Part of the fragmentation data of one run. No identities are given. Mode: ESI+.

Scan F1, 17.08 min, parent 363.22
237.1395:4 285.1529:5 299.1674:5 301.2272:5 303.1252:7 309.2109:6 317.0684:17 318.1234:4 319.0501:5 327.1558:16 335.1154:6 344.1087:7 345.1672:100 346.1947:6

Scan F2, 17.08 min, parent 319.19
163.1276:3 227.1053:3 241.0577:5 245.0638:8 255.1948:7 257.2391:4 259.2234:9 261.1142:3 273.1330:15 275.0052:5 277.1685:4 283.0271:13 301.1029:100 302.0991:4

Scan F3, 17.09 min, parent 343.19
142.9514:5 225.1347:8 243.0712:65 279.1673:5 283.0829:8 286.9285:5 297.1262:11 298.0954:4 299.1464:14 307.3189:9 311.2286:5 315.2173:7 325.1037:100 326.0313:8

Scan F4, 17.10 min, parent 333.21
219.1311:3 255.0557:3 257.2281:3 259.1712:4 269.1643:6 271.0520:5 273.2059:9 274.9764:3 287.1910:14 297.2040:20 303.1551:4 305.1188:5 315.0851:100 316.1197:4

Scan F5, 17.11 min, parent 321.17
201.1109:3 229.1012:3 233.1325:3 247.0863:3 257.1358:9 259.1736:3 260.7139:4 261.2560:7 275.1259:11 277.2260:3 285.0662:21 293.2162:5 303.1134:100 304.0893:3

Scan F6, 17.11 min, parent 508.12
363.3402:9 444.1465:8 445.0833:19 447.2003:11 455.0039:7 461.1569:10 462.2899:9 463.1548:24 471.3334:14 472.1803:22 472.9644:76 489.1563:63 490.1760:100 491.0102:55

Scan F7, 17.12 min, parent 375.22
230.2139:5 247.1124:4 301.1179:5 311.2404:9 315.0454:8 329.1412:16 330.1562:5 331.1876:7 333.1147:4 339.1524:19 347.2796:4 356.2292:20 357.1023:100 358.0426:9

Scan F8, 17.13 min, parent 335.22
246.9811:3 263.2505:4 271.1772:7 273.1131:4 275.0297:7 279.0738:3 281.1220:6 289.0926:15 291.0558:6 299.1539:21 303.3114:3 307.1434:3 317.1150:100 318.1284:5

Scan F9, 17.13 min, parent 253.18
124.9950:3 151.0699:3 179.1595:3 183.0679:3 189.0104:3 193.0827:5 206.9570:14 209.0291:5 211.1286:8 217.0795:5 221.0532:3 225.0513:6 235.0840:100 236.0342:3

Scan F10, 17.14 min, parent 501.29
373.1126:13 427.2616:8 437.1436:11 439.3444:14 447.2714:7 455.1336:9 456.0259:5 457.2653:18 465.1035:32 466.1410:6 471.3549:6 483.0367:100 483.5425:12 484.1900:11

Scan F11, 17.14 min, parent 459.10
249.2049:6 277.3016:7 295.0976:18 296.0771:14 313.1447:17 314.1124:6 395.0271:11 405.1050:9 413.1360:16 414.0965:10 415.1573:7 423.1231:25 440.1804:37 441.0553:100

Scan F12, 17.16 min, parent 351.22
223.0685:3 245.0886:3 269.1301:3 287.1711:5 289.1875:4 291.1310:7 293.2265:4 297.0225:5 305.1369:13 307.1329:4 315.0504:31 323.0092:7 333.1368:100 334.1122:8

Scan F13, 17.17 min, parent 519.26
359.3933:4 391.1974:7 413.1507:4 441.2928:6 455.2551:4 457.4044:6 459.3784:6 473.1014:20 474.9705:10 476.2213:4 483.1772:17 484.0053:4 501.0984:100 502.2425:10

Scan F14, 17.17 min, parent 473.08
275.1038:15 327.1466:13 345.0840:34 346.0721:6 409.0239:8 411.3399:5 427.1641:16 428.2376:7 429.1604:6 436.1498:9 437.1292:23 454.1751:35 455.1232:100 456.0250:9

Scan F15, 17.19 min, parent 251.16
122.9859:2 163.1335:2 173.1353:3 176.9743:5 187.1419:3 191.1329:6 193.1239:55 195.1482:3 205.0985:11 209.1940:4 215.2000:10 223.1310:4 233.0827:100

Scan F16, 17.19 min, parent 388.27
286.1885:7 324.3803:15 325.2012:22 326.0695:7 328.1085:10 342.1783:12 343.1388:23 344.3886:6 351.9773:23 353.0697:9 358.2140:8 360.1289:18 370.1256:100 371.0486:37

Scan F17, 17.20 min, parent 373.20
203.1061:6 285.2021:5 309.2495:9 313.0963:10 327.2021:16 328.1633:5 329.2328:10 336.2935:10 337.1707:15 341.1509:5 345.1887:6 354.2078:37 355.0738:100 356.0003:6

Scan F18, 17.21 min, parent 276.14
138.0015:8 190.0005:49 212.1559:5 214.2062:5 216.1708:5 217.0412:8 220.1366:5 230.2157:19 234.1173:13 248.1878:29 249.0396:5 257.2063:7 258.0667:100 258.8579:9

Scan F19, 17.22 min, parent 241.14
108.8958:3 120.9602:33 135.0331:28 163.0428:13 165.0422:4 177.1891:3 179.1300:4 181.0392:46 185.1258:3 195.0577:16 199.0723:7 205.0102:62 213.1670:10 223.0610:100

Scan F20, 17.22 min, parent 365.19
253.1683:4 279.0981:40 283.2192:5 291.2082:5 301.0743:12 305.1499:9 319.1232:25 320.1701:5 323.2254:5 329.1415:26 337.2033:6 346.1511:9 347.1057:100 348.0470:12

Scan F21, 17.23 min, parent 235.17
147.0782:5 159.1634:3 161.0904:5 173.1215:4 175.1317:13 176.9858:7 179.0188:24 187.1510:4 189.1228:21 191.0950:4 193.1840:10 199.0505:9 207.1665:7 217.0223:100

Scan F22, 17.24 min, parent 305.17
230.9659:9 241.2401:5 243.2797:8 245.2289:12 247.0825:5 249.1354:4 259.1070:22 261.0776:6 269.0454:14 275.1324:4 277.2071:9 286.2928:8 287.1486:100 288.1570:5

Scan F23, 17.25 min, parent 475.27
329.0662:7 347.1043:7 387.1523:4 411.0678:10 415.1802:6 421.1945:4 429.2419:28 430.1633:4 439.1256:23 443.0282:5 447.0796:5 456.2025:32 457.1415:100 458.1741:11

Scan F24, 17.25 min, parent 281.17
175.0530:4 193.1351:5 207.0029:4 221.1756:9 223.0184:3 225.0920:4 235.0736:17 236.0769:6 237.0104:6 239.0893:4 245.2202:12 253.1480:12 263.1028:100 264.2423:4

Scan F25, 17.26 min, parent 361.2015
205.1469:4 233.0435:5 287.0785:5 297.0628:7 299.1834:5 301.1653:9 315.0739:21 317.1707:9 325.1649:18 329.1318:7 333.1183:6 343.1155:100 344.0815:10 361.2021:5

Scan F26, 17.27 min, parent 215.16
109.1420:4 125.8760:3 145.1874:4 155.0798:3 155.9093:3 157.2056:3 159.0782:9 165.0295:3 169.0442:6 171.1250:12 171.9458:4 172.9474:10 187.1567:17 197.0470:100

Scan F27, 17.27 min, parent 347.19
247.2599:4 264.2894:4 265.1013:6 267.1395:17 269.1353:4 273.1533:4 283.2425:5 287.0639:12 293.1010:4 301.1251:17 311.1849:15 328.1438:6 329.1739:100 330.1146:4

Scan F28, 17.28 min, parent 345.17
217.0354:6 218.2111:9 265.2176:8 281.0965:9 285.0918:4 299.0586:15 300.2820:5 301.1835:6 303.1656:5 309.2363:15 316.9889:4 326.2055:6 327.0621:100 327.9787:4

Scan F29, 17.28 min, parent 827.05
435.3740:20 645.2181:11 725.0605:11 742.9260:15 768.1407:16 780.0351:15 783.1990:31 790.4042:34 791.2128:40 808.0752:58 809.1907:100 810.1547:13 817.6937:17 818.3805:12

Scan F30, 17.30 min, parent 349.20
267.2078:10 271.1995:3 275.1241:3 285.2696:6 295.0805:3 303.0294:16 304.2860:4 305.2429:4 313.1707:17 317.2126:4 321.1428:4 331.1442:100 331.6774:3 332.2036:5

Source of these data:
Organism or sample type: Spheciospongia vesparium
MS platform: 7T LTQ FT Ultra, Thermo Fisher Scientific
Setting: near-shore hard bottom reef
Material: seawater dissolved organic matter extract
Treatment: inhalant reef water
Method: reverse phase LC, positive ESI, FT-ICR
Data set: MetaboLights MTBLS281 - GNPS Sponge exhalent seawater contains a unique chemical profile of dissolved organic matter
